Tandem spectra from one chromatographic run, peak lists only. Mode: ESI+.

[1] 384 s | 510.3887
86.061	9
98.951	3
102.058	12
104.074	100
105.077	7
124.970	25
166.038	4
181.001	3
184.050	86
185.053	7
267.113	2
507.303	3
508.377	3
510.388	79

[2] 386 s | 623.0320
323.186	100
324.190	22
325.201	23
341.197	20
393.963	15
413.970	10
415.965	10
455.982	14
475.988	15
477.984	27
540.004	74
541.006	9
558.016	24
623.031	93

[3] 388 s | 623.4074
323.186	100
324.189	22
325.201	15
331.943	3
341.198	20
342.202	5
393.963	6
413.970	4
415.965	4
455.982	5
475.990	6
477.985	12
540.003	30
558.015	11

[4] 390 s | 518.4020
86.060	2
104.074	55
105.077	3
132.074	15
133.076	2
176.971	2
280.252	1
355.242	2
373.256	2
385.272	5
386.272	3
500.388	1
515.333	2
518.402	100

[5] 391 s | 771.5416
184.051	35
185.054	2
471.324	100
472.328	28
473.331	5

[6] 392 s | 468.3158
187.113	7
196.119	11
205.125	13
244.134	11
253.140	10
336.268	100
336.769	44
337.271	12
339.276	29
355.242	12
373.254	18
402.292	47
402.794	25
468.316	14

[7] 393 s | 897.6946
93.019	39
104.074	7
132.074	5
184.048	7
211.041	5
299.280	8
313.260	5
317.294	100
318.295	18
395.308	16
469.315	5
471.327	41
472.330	10
895.565	6

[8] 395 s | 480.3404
98.063	5
98.951	3
154.984	4
172.996	3
308.318	100
309.322	29
310.325	3
326.330	19
327.335	5
406.300	4
462.325	3
480.341	10

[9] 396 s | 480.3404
98.064	4
98.950	5
154.984	5
233.095	4
251.109	3
308.318	100
309.322	32
326.329	14
327.333	3
405.251	3
406.296	4
419.248	4
435.210	3
480.335	8

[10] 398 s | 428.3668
84.993	85
85.997	5
144.075	15
267.252	4
285.264	2
369.290	18
370.294	3
428.366	100

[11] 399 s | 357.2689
104.934	4
117.038	7
121.070	4
129.041	4
131.055	7
143.060	4
145.074	7
157.074	5
159.090	4
310.334	100
311.337	25
355.180	9
355.214	7
357.268	4

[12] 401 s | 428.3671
84.993	99
85.065	3
85.996	5
109.069	2
144.074	14
267.252	4
367.174	2
369.290	18
370.292	4
395.273	2
428.367	100

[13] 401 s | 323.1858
105.037	13
128.034	13
133.072	14
145.076	22
149.070	23
159.053	13
159.095	15
161.069	20
173.109	13
175.087	24
176.091	14
188.076	24
189.082	24
323.187	100

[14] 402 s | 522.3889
86.062	11
104.074	73
105.077	5
124.970	40
166.038	10
181.001	21
184.051	93
185.054	7
224.086	5
240.082	34
502.493	4
519.255	17
520.259	4
522.388	100

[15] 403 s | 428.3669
84.993	100
85.997	3
98.950	4
144.075	14
267.255	5
359.180	3
367.177	6
368.183	3
369.290	19
370.297	3
428.366	93

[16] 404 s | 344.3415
74.022	70
105.037	32
119.055	32
121.071	33
135.052	34
145.074	34
149.069	100
157.076	29
161.070	30
173.110	27
175.088	82
283.190	74
342.232	42
344.340	98

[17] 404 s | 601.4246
107.054	12
121.071	8
135.052	9
149.069	10
159.092	6
163.087	13
175.088	57
177.104	13
189.105	22
283.191	62
284.195	14
301.203	100
302.206	26
601.421	8

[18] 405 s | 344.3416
74.022	100
107.052	20
119.055	20
131.057	23
133.074	21
135.052	20
145.074	33
149.070	52
159.053	19
159.093	19
175.088	40
283.191	24
342.233	25
344.342	97

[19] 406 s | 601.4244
107.053	10
121.070	15
149.070	20
159.090	12
161.106	11
163.086	16
175.088	53
177.103	15
189.104	19
201.110	10
255.198	11
283.190	60
301.202	100
302.205	32

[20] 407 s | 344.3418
74.022	91
105.036	27
107.052	36
121.072	43
143.058	28
145.076	30
147.089	27
149.069	45
161.070	34
175.089	33
183.094	29
267.193	28
285.207	34
344.341	100

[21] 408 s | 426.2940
84.993	6
98.951	3
138.024	5
139.033	3
144.072	3
166.059	4
194.094	3
264.177	2
346.299	4
362.293	19
363.300	5
367.179	7
411.268	3
426.294	100

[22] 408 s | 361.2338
102.918	4
104.935	22
105.037	2
119.054	2
122.948	10
133.072	3
145.075	2
157.079	3
285.155	2
303.171	3
317.163	3
341.175	2
359.208	6
361.234	100

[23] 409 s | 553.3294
105.037	41
121.071	40
145.074	39
157.075	49
169.077	55
171.093	44
181.077	39
183.094	38
195.094	39
197.109	50
211.128	100
223.128	35
237.147	41
553.329	69

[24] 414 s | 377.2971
109.032	3
123.051	7
179.120	100
180.123	11
193.137	4
359.286	3
377.296	28

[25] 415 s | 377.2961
109.033	4
123.050	9
179.120	100
180.123	11
193.137	3
359.284	3
377.296	25

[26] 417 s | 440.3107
124.007	3
125.016	2
152.042	9
166.059	2
211.075	3
222.129	2
360.314	6
361.319	2
376.309	21
377.312	5
405.253	2
421.262	3
425.288	3
440.311	100

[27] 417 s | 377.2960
95.052	4
109.033	7
109.069	3
123.050	51
124.054	5
135.052	4
137.069	4
179.120	100
180.123	10
303.219	4
321.230	47
322.234	8
359.285	9
377.296	89

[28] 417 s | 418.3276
90.002	3
108.015	14
112.044	2
336.315	42
337.319	11
354.327	100
355.330	22
356.333	2
399.281	7

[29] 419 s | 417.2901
108.015	11
126.061	5
131.057	6
313.191	4
331.204	8
336.314	44
337.314	5
343.188	6
354.326	100
355.328	23
377.295	11
399.280	69
400.279	17
415.248	10

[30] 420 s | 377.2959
95.051	5
109.032	10
123.050	80
124.053	8
135.053	6
137.069	6
179.120	61
180.123	9
303.219	6
311.177	5
321.230	62
322.234	13
359.285	8
377.295	100

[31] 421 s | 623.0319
289.929	5
331.943	7
351.948	5
393.961	15
413.971	11
415.965	9
455.981	13
457.978	4
475.988	15
477.985	26
540.003	74
541.005	8
558.015	23
623.032	100

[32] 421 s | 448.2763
107.048	7
134.068	13
136.902	7
145.076	6
156.053	42
157.077	5
190.944	5
202.062	44
287.184	29
288.186	10
329.183	7
343.178	5
359.184	7
448.277	100

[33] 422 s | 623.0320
289.929	6
331.942	7
351.949	6
393.963	18
413.969	12
415.965	12
455.983	13
457.979	5
475.988	16
477.984	30
540.004	86
541.009	9
558.016	28
623.032	100

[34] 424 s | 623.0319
289.928	5
331.944	7
351.950	5
393.962	14
413.970	9
415.965	9
455.980	12
457.979	5
475.991	15
477.985	31
540.003	78
541.007	8
558.016	24
623.032	100

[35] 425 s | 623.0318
289.929	5
331.942	9
351.951	6
393.963	16
395.959	4
413.970	10
415.965	11
455.983	13
475.990	20
477.985	31
540.003	82
541.005	9
558.016	22
623.031	100

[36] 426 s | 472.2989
315.218	3
375.241	3
412.275	59
413.278	23
414.282	2
472.298	100

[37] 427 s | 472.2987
315.218	5
375.242	3
412.275	67
413.278	20
414.285	3
472.298	100

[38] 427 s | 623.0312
289.929	4
331.944	10
351.949	6
393.962	16
413.971	10
415.964	10
455.981	17
457.976	5
475.989	16
477.985	32
540.003	83
541.006	9
558.015	24
623.031	100

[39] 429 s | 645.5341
262.238	33
264.253	79
280.248	37
337.167	14
500.479	47
501.484	14
502.495	100
503.502	28
518.490	38
519.491	14
520.504	97
521.509	42
522.519	16
643.431	28

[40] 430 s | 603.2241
483.211	8
498.201	57
499.208	70
500.212	24
501.219	6
520.208	8
525.189	8
526.195	12
527.205	75
528.209	31
529.187	13
543.202	11
544.205	13
603.222	100

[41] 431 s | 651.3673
315.187	3
337.166	100
338.170	18
343.184	26
344.187	29
345.186	6
347.179	4
349.201	31
350.203	5
355.176	5
361.195	17
362.199	10
649.410	7
651.373	8

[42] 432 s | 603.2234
483.210	9
498.202	58
499.208	73
500.214	36
501.222	16
520.209	7
526.196	10
527.205	84
528.207	28
529.215	17
530.216	7
543.200	14
544.206	16
603.222	100

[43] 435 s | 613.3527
121.071	32
149.070	23
163.086	24
171.092	36
173.108	22
183.093	22
197.110	23
209.108	25
211.127	51
225.145	31
319.193	34
553.328	100
554.332	34
613.351	23

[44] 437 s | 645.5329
262.237	29
264.252	73
265.255	18
280.249	36
337.166	23
500.478	48
502.495	81
503.500	38
518.491	48
519.493	19
520.505	100
521.507	44
522.521	21
643.434	21

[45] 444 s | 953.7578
75.006	5
93.020	22
133.021	3
253.272	2
327.313	5
345.326	100
346.329	23
347.332	3
423.340	5

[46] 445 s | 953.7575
75.007	7
93.021	30
113.102	5
115.009	4
327.314	5
345.326	100
346.328	22
347.334	4
423.339	3
424.316	12
425.322	3
499.356	15
553.256	24
554.258	9

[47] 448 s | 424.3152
109.017	1
136.045	8
150.062	5
178.097	3
206.130	3
220.147	3
248.183	2
276.215	1
346.296	2
360.314	13
361.317	4
409.290	3
422.299	2
424.315	100

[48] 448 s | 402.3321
108.016	12
338.330	100
339.334	20
340.340	2

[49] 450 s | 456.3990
83.047	2
84.993	76
85.996	6
95.051	3
97.068	4
111.089	2
144.075	7
154.915	4
159.093	3
295.284	4
377.297	2
397.326	10
398.325	4
456.398	100

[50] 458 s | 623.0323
289.929	5
331.944	9
351.949	6
393.963	14
413.971	12
415.965	9
455.982	14
457.978	4
475.989	15
477.985	30
540.004	77
541.008	10
558.015	24
623.033	100

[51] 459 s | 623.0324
331.943	10
351.950	9
393.962	24
413.969	14
415.966	15
455.982	19
457.979	5
475.989	21
477.985	38
478.982	5
540.004	91
541.006	11
558.014	36
623.032	100

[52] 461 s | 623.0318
289.928	5
331.942	10
351.949	6
393.963	17
413.970	9
415.964	13
455.981	18
457.980	4
475.988	18
477.984	31
540.004	83
541.005	10
558.014	30
623.032	100

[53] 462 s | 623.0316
289.930	7
331.942	10
351.950	7
393.961	18
413.969	11
415.966	12
455.982	17
457.979	6
475.988	19
477.986	34
540.004	85
541.006	9
558.015	25
623.032	100

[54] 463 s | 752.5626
95.052	5
119.055	8
133.073	6
184.051	10
203.158	12
269.213	5
294.301	5
307.287	13
361.263	100
362.267	27
392.284	27
393.287	6
611.540	6
749.472	6

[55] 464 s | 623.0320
289.928	5
331.943	10
351.951	9
353.947	6
393.962	19
413.970	11
415.966	12
455.981	18
475.990	20
477.985	34
540.004	94
541.007	10
558.015	30
623.032	100

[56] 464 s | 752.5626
119.056	9
121.071	6
184.051	17
203.158	11
269.212	8
294.300	9
307.286	15
361.264	100
362.268	26
392.284	30
393.286	6
466.321	5
611.540	8
613.551	6

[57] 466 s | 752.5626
95.051	8
119.054	8
121.071	7
133.071	8
135.088	7
184.051	19
203.158	13
294.303	12
307.289	9
361.263	100
362.267	24
392.285	27
393.289	8
611.541	9

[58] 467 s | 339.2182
119.054	9
133.070	4
135.088	6
139.052	6
143.059	5
145.072	6
149.070	6
184.991	6
225.025	5
339.217	100

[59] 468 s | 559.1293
121.071	2
171.091	2
223.043	2
299.042	3
301.049	4
316.150	2
356.058	2
357.055	6
358.060	3
403.761	2
457.284	6
556.353	4
557.357	3
559.129	100

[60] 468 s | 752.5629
95.051	6
105.038	5
119.056	6
133.073	12
184.051	9
203.158	11
294.300	9
307.287	16
361.264	100
362.267	31
392.284	31
393.286	7
466.321	6
611.539	11

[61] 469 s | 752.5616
107.054	6
119.056	12
129.026	6
149.105	6
184.049	12
203.159	11
269.211	8
294.302	9
307.286	9
361.263	100
362.267	26
392.285	40
393.287	8
611.541	7

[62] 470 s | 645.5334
262.237	39
264.252	64
280.248	40
500.479	50
502.493	74
503.498	39
518.491	55
519.494	19
520.505	100
521.509	35
522.523	76
523.525	21
642.421	19
643.432	57

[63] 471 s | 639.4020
186.041	5
262.237	11
280.249	5
323.188	7
324.194	34
325.202	15
337.167	5
338.174	100
339.180	53
340.184	11
357.199	5
500.477	18
518.494	17
639.402	77

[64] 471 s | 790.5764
86.060	6
128.114	4
146.955	14
184.051	100
585.528	10
586.525	6
607.505	15
608.506	7
609.519	6
731.498	50
732.507	30
733.516	11
734.526	4
790.576	43

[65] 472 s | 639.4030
186.043	7
262.237	10
323.185	10
324.195	35
325.200	13
338.173	100
339.180	53
340.187	8
355.175	4
357.192	5
500.479	15
518.490	12
637.394	5
639.400	51

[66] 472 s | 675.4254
339.182	16
340.186	8
341.197	100
342.201	21
343.211	15
355.177	74
356.182	23
357.192	11
359.206	6
371.170	7
389.190	6
672.397	6
673.409	37
675.426	17

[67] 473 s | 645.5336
262.237	42
264.254	76
280.248	46
500.479	59
502.495	95
503.496	35
518.490	61
519.493	22
520.504	100
521.507	34
522.520	100
523.525	26
642.429	32
643.433	61

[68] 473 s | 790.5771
86.062	4
146.955	21
184.050	100
585.529	6
586.522	5
607.505	24
608.511	8
609.524	4
731.501	65
732.504	33
733.513	10
734.523	4
788.551	5
790.574	36

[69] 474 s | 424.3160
107.054	5
137.053	9
145.074	4
157.076	4
164.078	3
169.050	4
184.050	5
206.132	3
360.314	19
361.313	4
367.178	9
409.291	5
410.292	3
424.315	100

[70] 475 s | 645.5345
262.236	43
264.252	87
280.248	41
357.194	24
500.480	71
502.495	97
503.498	41
518.489	76
520.505	100
521.508	33
522.521	99
523.525	30
642.429	37
643.432	70

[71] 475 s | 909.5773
390.022	3
441.223	3
459.303	20
460.310	4
473.247	4
501.243	6
849.555	7
850.562	4
851.561	5
852.560	2
905.526	3
906.531	9
907.551	4
909.576	100

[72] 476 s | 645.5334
262.235	52
264.252	95
280.249	42
357.196	35
500.478	77
501.484	32
502.494	100
518.490	66
520.506	93
521.507	41
522.520	97
523.527	34
642.427	38
643.431	96

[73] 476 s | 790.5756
86.061	8
146.955	24
184.051	100
185.054	5
585.522	15
586.529	4
607.510	23
608.510	9
609.510	4
731.502	61
732.507	33
733.511	12
788.551	5
790.575	41

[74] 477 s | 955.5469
184.049	1
390.020	1
517.261	1
541.370	2
639.406	1
641.405	1
653.315	1
679.332	10
680.333	3
681.331	1
793.482	1
794.494	1
953.568	1
955.545	100

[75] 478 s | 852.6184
71.046	7
99.084	5
113.101	5
169.170	5
184.050	32
428.310	8
541.372	8
665.586	9
666.592	7
667.604	100
668.606	48
669.609	14
849.596	11
850.597	7

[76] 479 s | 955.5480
121.073	1
390.028	3
491.256	1
518.487	1
541.367	2
639.389	1
653.314	5
654.321	3
705.342	3
706.379	1
707.358	1
793.494	2
953.579	1
955.546	100

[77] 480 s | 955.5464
184.050	1
437.189	1
491.258	1
541.370	4
542.375	2
639.407	1
641.416	1
653.315	8
654.315	3
657.420	1
705.352	3
706.351	2
952.654	1
955.547	100

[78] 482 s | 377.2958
105.039	2
109.033	3
119.055	3
121.070	2
123.050	11
147.090	2
179.119	100
180.124	10
193.136	4
321.230	3
359.288	4
377.297	22

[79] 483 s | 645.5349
262.237	52
264.253	79
280.249	44
357.193	73
500.479	75
502.495	82
503.497	41
518.488	87
520.505	100
521.507	51
522.523	93
523.526	40
642.424	46
643.431	100

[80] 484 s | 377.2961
95.051	8
105.038	10
107.053	8
109.033	10
123.050	76
133.071	8
135.054	7
147.089	7
179.119	72
180.122	8
321.230	64
322.234	13
359.281	11
377.295	100

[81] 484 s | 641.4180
262.237	14
264.254	15
280.248	8
324.195	8
338.175	11
357.194	84
358.196	16
500.481	16
502.495	14
518.488	23
520.508	12
638.413	13
639.404	18
641.419	100

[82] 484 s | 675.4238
325.129	37
326.135	28
339.180	48
341.198	100
343.212	71
355.178	58
356.183	25
371.174	27
529.511	26
547.525	26
548.535	26
673.412	59
673.441	69
675.427	45

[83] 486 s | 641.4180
262.237	37
264.253	31
280.249	26
325.199	19
338.174	100
339.180	46
357.194	69
500.478	67
502.495	45
518.490	68
519.492	21
520.504	40
639.401	35
641.418	71

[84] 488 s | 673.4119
262.237	71
339.182	35
341.196	49
355.177	100
356.181	34
357.190	29
528.509	78
529.516	37
546.524	91
670.455	68
670.961	31
671.400	52
671.456	38
673.409	74

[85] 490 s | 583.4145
84.993	68
107.053	63
119.055	98
131.057	72
145.074	72
157.075	74
159.093	76
169.074	71
173.109	100
183.095	72
209.112	87
259.190	61
263.163	61
581.418	96

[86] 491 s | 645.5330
262.236	39
264.253	67
280.249	43
500.479	61
501.482	25
502.495	78
503.496	25
518.490	57
520.506	88
521.508	32
522.521	100
523.527	30
642.422	27
643.431	67

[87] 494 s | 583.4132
119.055	53
121.071	42
133.071	41
143.058	47
145.075	67
157.075	100
171.093	66
173.109	69
183.093	52
185.109	59
195.095	46
209.112	74
223.129	48
275.163	49

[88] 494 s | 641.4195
262.238	16
264.252	12
280.247	11
325.203	8
339.180	6
355.176	7
357.193	9
500.479	23
501.483	7
502.496	12
518.488	24
520.505	14
639.405	12
641.418	100

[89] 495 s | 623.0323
289.929	5
331.942	9
351.951	7
353.945	5
393.961	20
413.970	13
415.966	11
455.981	19
475.990	18
477.984	35
540.004	85
541.008	9
558.015	29
623.031	100

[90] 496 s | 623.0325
289.928	6
331.944	7
351.950	8
393.962	18
413.969	10
415.964	9
455.984	16
457.979	5
475.988	18
477.984	36
540.003	82
541.007	10
558.016	27
623.031	100

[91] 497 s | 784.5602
184.051	100
185.055	20
196.048	7
237.084	6
273.207	5
280.249	13
288.216	5
289.202	4
355.179	9
357.189	5
731.499	6
781.648	5
782.538	8
782.617	6

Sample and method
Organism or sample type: Sarcophyton trocheliophorum
MS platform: maXis
Run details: material: soft coral tissue, dried; extract: dichloromethane-methanol (1:1); latitude and longitude as deposited: 7.08 N, 134.26 E; method: C18 reverse phase, ESI positive, maXis
Project: Sarcophyton coral samples from Palau
Repository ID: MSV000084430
